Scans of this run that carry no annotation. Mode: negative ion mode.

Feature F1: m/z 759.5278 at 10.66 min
253.2171/100; 227.2011/97; 116.9285/92; 463.2896/30; 329.2892/23; 254.2229/22; 699.5040/16; 126.9045/15;
161.1013/12; 235.0790/12

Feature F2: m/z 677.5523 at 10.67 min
126.9053/100

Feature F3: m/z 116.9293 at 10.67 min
116.9288/100; 100.9265/51

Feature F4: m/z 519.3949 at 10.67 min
473.3869/100; 474.3886/28; 475.3889/8; 473.3116/7

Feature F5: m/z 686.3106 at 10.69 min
641.5743/100; 642.5757/29; 312.2932/28; 126.9031/10; 116.9310/9; 476.2648/9; 395.3677/7

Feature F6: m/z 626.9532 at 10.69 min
626.9537/100; 126.9062/63; 554.9963/35; 590.9786/32; 554.0027/28; 464.0746/26; 428.0894/26; 588.9776/18;
295.2649/18; 462.0804/16

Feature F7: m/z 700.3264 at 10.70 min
641.5754/100; 312.2926/30; 642.5737/23; 368.3651/8; 313.2970/6; 552.4215/5; 227.1935/5; 457.2788/5;
416.2530/5; 367.3597/4

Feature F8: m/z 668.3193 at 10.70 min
116.9295/100; 620.4825/71; 621.4932/64

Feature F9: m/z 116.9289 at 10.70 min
116.9289/100; 100.9268/43; 100.9330/8

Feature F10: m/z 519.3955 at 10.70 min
473.3878/100; 474.3898/45; 474.7476/7

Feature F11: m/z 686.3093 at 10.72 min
641.5729/100; 312.2921/25; 642.5714/20; 126.9055/16; 476.2710/13; 130.9432/11; 305.1808/11; 313.2994/10;
607.6642/9

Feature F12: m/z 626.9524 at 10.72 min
126.9054/100; 626.9591/31; 590.9795/29; 626.9503/28; 555.0019/21; 624.9531/20; 246.0867/14; 462.0617/14;
428.0939/12; 535.3547/11

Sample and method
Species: Asparagopsis taxiformis
Acquired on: Bruker timsTOF
Study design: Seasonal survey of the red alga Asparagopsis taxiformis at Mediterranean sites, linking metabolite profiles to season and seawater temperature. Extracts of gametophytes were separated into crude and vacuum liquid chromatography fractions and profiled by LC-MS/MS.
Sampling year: 2021
Material: gametophyte thalli
Time: Summer
This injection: temp: 29
Project: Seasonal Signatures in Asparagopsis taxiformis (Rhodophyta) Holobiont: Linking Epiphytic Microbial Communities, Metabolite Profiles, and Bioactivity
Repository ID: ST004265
